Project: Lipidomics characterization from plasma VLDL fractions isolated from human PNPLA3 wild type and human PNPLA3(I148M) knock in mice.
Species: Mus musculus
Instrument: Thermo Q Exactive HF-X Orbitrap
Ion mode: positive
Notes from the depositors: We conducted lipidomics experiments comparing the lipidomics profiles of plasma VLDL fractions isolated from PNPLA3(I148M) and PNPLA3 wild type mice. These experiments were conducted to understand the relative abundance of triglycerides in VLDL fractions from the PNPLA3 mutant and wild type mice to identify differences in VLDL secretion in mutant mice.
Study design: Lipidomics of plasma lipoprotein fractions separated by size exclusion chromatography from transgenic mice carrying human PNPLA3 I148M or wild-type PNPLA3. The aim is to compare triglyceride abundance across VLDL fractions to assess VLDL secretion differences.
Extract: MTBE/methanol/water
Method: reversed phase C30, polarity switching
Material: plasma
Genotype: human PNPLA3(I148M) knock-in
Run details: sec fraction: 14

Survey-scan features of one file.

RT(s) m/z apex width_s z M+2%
23 226.0120 9.2e5 4 - -
54 353.9359 5.7e5 41 - -
60 218.0457 1.1e6 5 - -
60 202.1801 9.8e5 5 1 -
61 217.1046 1.1e7 6 1 1
61 261.1307 4.0e6 5 1 -
61 239.1489 2.0e6 13 1 3
61 256.1753 1.1e6 13 - -
61 327.2502 1.0e6 13 1 -
61 305.1568 9.3e5 6 1 -
61 244.1332 8.7e5 7 - -
61 300.2015 8.4e5 11 1 -
61 226.9514 5.4e5 9 - -
61 344.2277 4.7e5 8 1 -
61 283.1751 4.6e5 12 - -
63 212.1492 6.6e5 16 - -
65 213.1095 4.8e5 12 - -
65 215.1254 4.5e6 10 - -
65 209.2012 1.5e6 8 1 -
65 325.2483 1.0e6 10 1 -
65 347.2303 9.9e5 9 1 -
67 243.1202 7.4e5 9 - -
67 353.2218 4.8e5 6 1 -
68 257.1358 4.7e6 9 1 -
68 229.1410 3.6e6 10 1 -
68 273.1670 2.2e6 9 1 -
68 233.0784 1.7e6 10 1 -
68 216.1287 4.5e5 10 - -
69 315.1775 5.9e5 11 - -
69 332.2367 5.5e5 8 1 -
70 269.1357 9.7e5 10 1 -
70 251.1855 8.8e5 11 1 8
70 252.1805 8.2e5 11 1 -
71 299.1099 1.6e7 9 1 2
71 277.1281 3.2e6 10 1 -
71 235.1540 8.5e5 10 - -
72 261.1096 7.6e6 10 1 -
72 207.1591 2.4e6 11 1 -
72 294.1545 2.3e6 10 1 -
72 346.2526 1.8e6 10 1 -
72 224.1856 1.5e6 11 - -
72 322.1858 1.4e6 11 1 -
72 244.1907 7.1e5 11 1 -
72 216.1958 5.3e5 11 - -
73 264.1804 1.0e6 10 - -
73 247.1539 1.0e6 10 1 -
73 226.1801 6.5e5 10 - -
73 203.0914 4.7e5 10 - -
73 315.0835 4.5e5 9 - -
73 236.1623 4.4e5 11 - -
74 250.1777 9.5e5 12 - -
74 239.1277 7.1e5 10 1 -
74 214.1801 5.7e5 10 - -
75 207.1702 1.1e6 12 1 -
75 279.0931 9.0e5 10 1 -
75 360.2681 4.4e5 15 - -
76 228.1958 1.7e6 12 1 -
79 317.1358 8.2e5 12 1 -
79 393.2858 4.6e5 11 1 -
82 299.1826 7.6e5 11 1 -
83 225.1961 2.8e6 6 1 -
83 249.2059 1.0e6 6 1 -
83 271.1877 5.6e5 7 1 -
83 266.2324 5.5e5 6 - -
84 244.2059 7.4e6 4 1 2
85 337.1044 1.2e7 9 1 3
85 332.1490 3.2e6 10 1 3
85 315.1223 1.5e6 9 1 -
86 360.1803 1.0e6 10 1 -
88 288.2895 7.1e5 14 1 -
90 272.2582 5.9e5 12 1 -
91 304.2997 7.6e6 13 1 2
91 242.2841 5.2e5 8 1 -
96 230.2478 4.7e5 16 1 -
97 403.3893 1.1e6 10 1 -
98 306.2636 2.4e6 7 1 -
100 264.1744 4.5e5 7 - -
102 233.1105 4.6e5 7 1 -
104 429.4051 1.1e6 12 1 -
106 388.2116 1.7e6 10 1 4
106 381.1097 5.6e5 10 1 -
107 365.1359 1.3e7 10 1 3
107 360.1804 4.9e6 10 1 4
107 343.1539 3.4e6 10 1 -
107 431.2176 7.4e5 11 1 -
112 312.2296 4.4e5 8 1 -
113 267.1719 5.3e6 9 1 -
113 291.2316 8.2e5 10 1 -
116 455.4208 7.7e5 13 1 -
118 399.2506 6.5e5 11 1 -
118 378.3211 4.4e5 9 1 -
121 279.1590 2.7e6 10 1 -
121 301.1409 7.7e5 9 1 -
122 353.9360 8.5e5 193 - -
124 475.4471 5.6e5 8 1 -
127 431.4208 1.4e7 10 1 4
128 332.3310 8.1e6 14 1 3
137 457.4364 1.2e7 14 1 5
144 387.3944 1.0e6 11 1 -
151 445.4364 4.4e5 12 1 -
154 413.4101 9.8e5 31 1 4
159 226.0121 5.1e5 4 - -
165 293.2473 5.5e5 10 1 -
166 330.3365 1.2e6 8 1 -
179 286.3103 4.4e5 6 1 -
180 356.3522 9.4e5 9 1 -
183 459.4522 1.0e7 10 1 5
183 688.5211 5.2e5 23 1 -
184 644.4949 8.0e5 19 1 9
187 600.4686 9.9e5 15 1 -
189 415.4259 6.7e5 11 1 -
190 556.4423 1.1e6 17 - -
192 512.4161 1.1e6 16 1 6
196 468.3898 1.0e6 15 1 5
197 424.3632 8.4e5 21 - -
200 360.3623 1.6e6 14 1 5
201 464.3585 1.8e6 12 1 -
203 529.3999 2.5e7 10 1 5
203 528.3937 1.6e6 11 - -
203 268.2998 4.9e5 10 1 -
209 588.4476 6.0e5 9 1 -
211 487.3526 1.3e6 10 1 5
214 544.4212 9.6e5 9 1 8
214 415.4259 6.5e5 12 1 -
217 500.3949 1.5e6 10 1 6
218 684.4453 6.5e5 12 1 10
219 456.3685 1.8e6 8 1 -
221 654.3325 8.2e5 12 1 8
222 412.3421 1.3e6 8 1 -
222 417.2975 4.8e5 8 1 -
233 636.4239 1.6e6 21 1 8
250 358.3678 1.1e6 9 1 -
256 312.3623 6.4e5 11 1 -
258 284.2947 1.2e6 172 1 -
275 716.5521 5.9e5 17 1 -
279 672.5260 8.3e5 16 1 12
283 628.4999 1.2e6 14 1 8
288 584.4737 1.5e6 16 1 -
291 541.4508 5.2e5 14 - -
294 540.4474 1.6e6 14 - -
294 354.3001 8.0e5 10 1 -
297 496.4210 1.5e6 14 1 6
301 226.0121 5.3e5 4 - -
304 452.3947 1.2e6 14 1 6
308 408.3684 8.4e5 12 1 -
317 383.4440 4.9e5 87 - -
324 382.4406 1.7e6 86 - -
340 228.1958 2.7e6 13 1 -
340 408.3084 1.4e6 11 1 4
340 226.1800 1.2e6 12 1 -
340 474.3903 5.8e5 12 1 -
340 209.1536 5.7e5 12 - -
340 430.3639 4.7e5 12 1 -
350 598.4892 4.9e5 10 1 -
356 554.4628 7.0e5 9 1 -
362 510.4368 6.1e5 11 1 -
369 466.4104 6.3e5 10 1 -
375 244.1907 1.0e6 12 1 -
388 284.2946 2.3e6 9 1 -
411 391.2841 3.0e6 11 1 -
411 413.2661 1.9e6 10 1 -
418 393.2977 7.4e5 6 1 -
437 699.6042 1.0e6 106 - -
439 790.6865 6.2e5 46 1 -
440 739.5738 4.6e5 45 1 19
441 721.5856 8.1e5 44 1 -
442 701.6197 1.8e7 44 1 -
442 723.6014 7.9e6 44 1 13
442 681.6510 6.6e6 44 - -
442 789.6835 1.2e6 44 - -
442 745.6573 7.5e5 44 - -
442 700.6074 5.4e5 45 - -
442 746.6765 5.1e5 46 1 -
442 683.6091 4.5e5 45 1 -
443 683.6573 7.8e5 43 1 -
444 718.6466 1.0e6 44 1 12
445 702.2140 4.7e5 7 1 45
448 682.6543 3.0e6 44 - -
450 338.3415 2.2e6 104 1 -
461 312.3258 5.4e5 7 1 -
473 368.4250 8.8e5 11 1 -
474 395.3131 5.4e5 6 1 -
498 312.3258 5.5e5 7 1 -
506 729.6507 5.6e5 28 1 -
514 360.3234 5.4e5 96 - -
562 366.3729 7.8e5 6 1 -
583 466.5348 5.3e5 7 1 -
600 394.3514 1.2e6 357 - -
608 393.3391 7.5e5 4 - -
613 679.5752 1.5e6 37 - -
617 657.5933 2.6e6 42 1 -
617 680.5785 7.3e5 36 1 -
621 659.6038 5.8e5 41 1 -
622 637.6246 6.4e5 37 - -
633 801.5985 1.3e6 11 1 11
645 393.3394 7.9e5 4 - -
648 493.4730 6.0e5 264 - -
649 683.6091 6.9e5 44 1 -
662 801.5988 1.3e6 11 1 13
667 255.1062 4.7e5 228 - -
680 494.5661 2.4e6 9 1 7
727 702.6516 4.2e6 26 1 9
727 227.1502 4.4e5 409 - -
730 688.6402 2.1e6 28 - -
736 707.6066 1.5e7 31 1 -
736 521.5046 6.6e5 189 1 -
736 689.6440 5.4e5 27 1 -
737 685.6248 2.6e7 26 1 24
737 665.6559 7.4e6 23 1 11
737 806.5700 7.0e6 11 1 14
737 773.6884 3.4e6 29 1 18
737 703.5767 8.0e5 12 1 -
738 667.6138 1.6e6 26 1 -
738 681.5792 5.0e5 7 1 -
739 376.3954 7.2e6 7 1 5
739 267.1063 4.6e6 11 1 -
739 253.0906 4.5e6 12 1 -
739 211.1163 1.2e6 11 - -
739 209.1007 7.6e5 16 - -
740 832.5857 9.4e5 9 1 -
740 251.1114 4.5e5 12 - -
741 760.6293 3.7e6 5 1 11
742 738.6476 7.5e7 8 1 11
743 737.6414 3.4e6 7 - -
743 369.3514 7.5e5 6 1 -
744 759.5880 1.7e7 6 1 11
744 570.5475 1.2e7 6 1 8
744 742.5612 3.7e6 6 1 10
744 709.6131 1.9e6 30 - -
744 789.6829 9.4e5 13 1 17
744 745.6969 6.7e5 27 1 -
744 679.5753 6.4e5 14 - -
744 769.6917 4.7e5 26 - -
744 709.6918 4.6e5 22 1 -
745 723.6028 7.8e6 13 1 12
745 729.6622 2.6e6 13 1 11
745 764.5435 1.8e6 7 1 13
745 758.5820 1.2e6 6 - -
745 745.6567 1.1e6 7 1 -
745 743.6776 8.4e5 9 1 -
745 569.5412 7.4e5 6 - -
745 770.6903 6.2e5 27 1 -
745 859.7621 5.4e5 28 1 -
746 830.6251 8.4e5 6 1 -
746 610.1846 5.4e5 9 1 40
759 782.5700 6.0e6 11 1 15
764 808.5855 8.3e5 12 1 13
775 758.5699 1.1e7 12 1 13
779 522.5975 6.3e6 8 1 8
779 784.5853 1.0e6 12 1 14
780 736.5066 4.9e5 17 1 -
782 663.4541 1.0e7 17 1 13
782 680.4808 7.6e6 18 1 12
782 751.5179 4.0e6 17 1 -
782 685.4359 3.3e6 21 1 11
782 723.5114 1.7e6 16 1 14
782 726.4628 9.0e5 20 1 13
782 801.4948 6.1e5 20 1 15
782 837.5909 4.9e5 15 1 -
782 748.5221 6.8e5 23 1 -
792 747.5231 8.1e5 12 - -
794 707.4915 5.9e5 29 1 -
795 753.6139 2.7e8 10 1 11
795 775.5953 1.1e7 9 1 8
795 764.6024 1.2e6 7 2 -
795 776.0980 7.1e5 8 - -
795 774.6901 6.5e5 12 1 -
795 774.5903 6.4e5 8 - -
795 772.5853 5.1e5 6 2 -
796 752.6079 1.7e7 10 - -
796 789.6833 1.2e6 10 1 19
796 843.5834 6.4e5 9 1 -
796 751.6000 6.1e5 10 - -
797 745.6572 1.1e6 12 1 -
797 729.6607 7.4e5 12 1 -
799 723.6017 8.6e6 19 1 13
799 784.5857 8.2e5 12 1 -
813 711.5668 3.6e6 8 1 10
821 684.2036 2.9e6 7 1 46
824 225.1710 4.3e6 877 - -
831 211.1168 9.5e5 370 - -
833 713.6561 1.4e6 14 1 27
833 735.6379 1.1e6 15 1 16
834 665.5816 5.3e5 18 - -
843 834.6018 1.3e6 11 1 16
851 760.5855 3.2e6 14 1 12
866 810.6013 3.2e6 12 1 16
872 1005.8574 1.3e7 9 1 24
872 1027.9134 6.7e5 9 1 -
872 1021.8313 6.7e5 9 1 31
872 1043.9421 6.0e5 8 1 -
872 1003.8422 4.6e5 10 - -
873 983.8758 2.7e7 9 1 35
873 1000.9022 2.1e6 9 1 25
873 1071.9396 2.0e6 7 1 28
873 1042.9280 5.0e5 11 - -
875 550.6287 7.2e6 8 1 9
876 963.9070 5.1e6 9 1 23
882 786.6013 4.3e6 11 1 13
902 758.2225 3.1e6 7 1 55
909 226.1743 5.2e5 763 - -
942 227.0703 7.1e5 505 - -
951 663.5804 5.4e5 11 1 -
951 658.6253 5.4e5 11 1 -
959 605.5842 1.6e6 6 1 -
959 610.5403 1.3e6 7 1 -
971 832.2413 2.3e6 6 1 65
975 565.5671 5.6e5 10 1 -
975 587.5493 4.5e5 10 - -
986 717.5639 4.5e5 11 1 -
987 712.6093 5.9e5 10 1 -
1010 246.1013 5.9e5 494 - -
1019 906.2600 1.9e6 6 1 84
1024 813.6848 5.3e5 10 1 -
1029 691.6116 3.5e6 8 1 12
1029 686.6566 2.9e6 8 1 10
1029 669.6295 1.9e6 8 1 -
1029 649.6610 1.2e6 8 1 -
1029 757.6934 9.6e5 8 1 -
1029 671.6419 9.1e5 8 1 -
1030 558.4884 5.2e5 11 1 -
1032 369.3515 9.2e5 11 1 -
1033 563.4437 5.8e5 11 1 -
1058 981.2800 1.8e6 5 1 56
1058 980.2792 1.7e6 5 - -
1061 961.8315 8.5e5 7 1 25
1061 939.8493 7.0e5 7 1 -
1065 209.1761 1.3e6 763 - -
1079 967.8807 3.3e6 7 1 51
1079 989.8625 3.0e6 7 1 24
1079 947.9122 1.1e6 7 1 20
1089 1055.2986 1.6e6 5 1 61
1089 1054.2979 1.5e6 5 - -
1110 1055.9445 6.9e5 7 1 31
1111 989.8626 6.0e6 7 1 27
1111 967.8808 5.9e6 7 1 48
1111 947.9121 1.3e6 7 1 24
1111 984.9062 1.1e6 5 1 24
1112 399.3083 4.8e5 292 - -
1115 1128.3168 1.1e6 6 1 -
1151 721.5855 9.3e5 139 1 -
1151 700.6050 4.5e5 16 - -
1189 968.7706 6.8e5 5 1 30
1193 868.7392 7.2e5 9 1 -
1196 918.7554 1.2e6 8 1 34
1199 894.7552 1.5e6 7 1 -
1201 944.7710 3.2e6 5 1 23
1201 949.7262 9.2e5 6 1 23
1202 877.7840 4.4e5 5 1 -
1208 868.7392 8.5e5 7 1 23
1209 918.7557 5.6e5 6 1 -
1209 328.2539 4.9e5 312 - -
1210 968.7707 1.0e6 5 1 43
1212 408.3085 1.2e6 277 - -
1212 926.7294 5.4e5 6 1 -
1212 413.2661 5.3e5 261 - -
1213 818.7238 5.7e5 15 1 -
1213 877.7843 4.5e5 5 1 -
1219 870.7552 5.4e6 8 1 23
1219 844.7394 1.5e6 16 1 21
1219 875.7109 1.4e6 8 1 21
1219 970.7852 5.8e5 8 1 26
1219 941.7918 5.6e5 6 - -
1220 894.7553 2.9e6 11 1 -
1220 899.7108 7.3e5 11 1 -
1221 944.7705 1.2e6 6 1 -
1223 896.7705 9.4e6 10 1 20
1224 901.7259 2.1e6 9 1 20
1224 967.8076 9.5e5 10 1 23
1229 951.7420 1.4e6 6 1 20
1230 946.7866 7.8e6 5 1 24
1230 1017.8246 6.7e5 7 1 40
1231 920.7710 1.8e7 5 1 27
1231 870.7553 7.3e6 6 1 17
1231 875.7112 1.2e6 8 1 25
1231 941.7925 6.2e5 6 1 -
1231 968.9173 5.5e5 5 1 -
1232 925.7263 3.2e6 7 1 -
1232 991.8086 1.6e6 5 1 30
1235 858.7555 7.3e5 7 1 26
1235 884.7709 4.9e5 6 1 -
1238 679.5754 6.5e5 157 - -
1239 275.1236 4.7e5 154 - -
1240 922.7866 7.1e6 9 1 25
1240 927.7418 1.4e6 8 1 23
1240 994.8280 4.5e5 8 1 -
1242 896.7709 1.3e7 6 1 -
1242 901.7262 2.4e6 6 1 -
1242 948.8016 1.3e6 6 1 -
1242 967.8087 1.0e6 6 1 28
1242 215.1254 4.5e5 475 - -
1243 371.2768 9.1e5 265 - -
1243 993.8252 6.3e5 8 - -
1247 846.7553 1.6e7 7 1 18
1247 851.7106 2.9e6 6 1 22
1247 917.7921 1.3e6 7 1 22
1247 825.6955 4.6e5 12 1 -
1248 820.7395 2.2e6 10 1 19
1250 898.7865 4.9e7 6 1 21
1250 903.7418 5.3e6 6 1 24
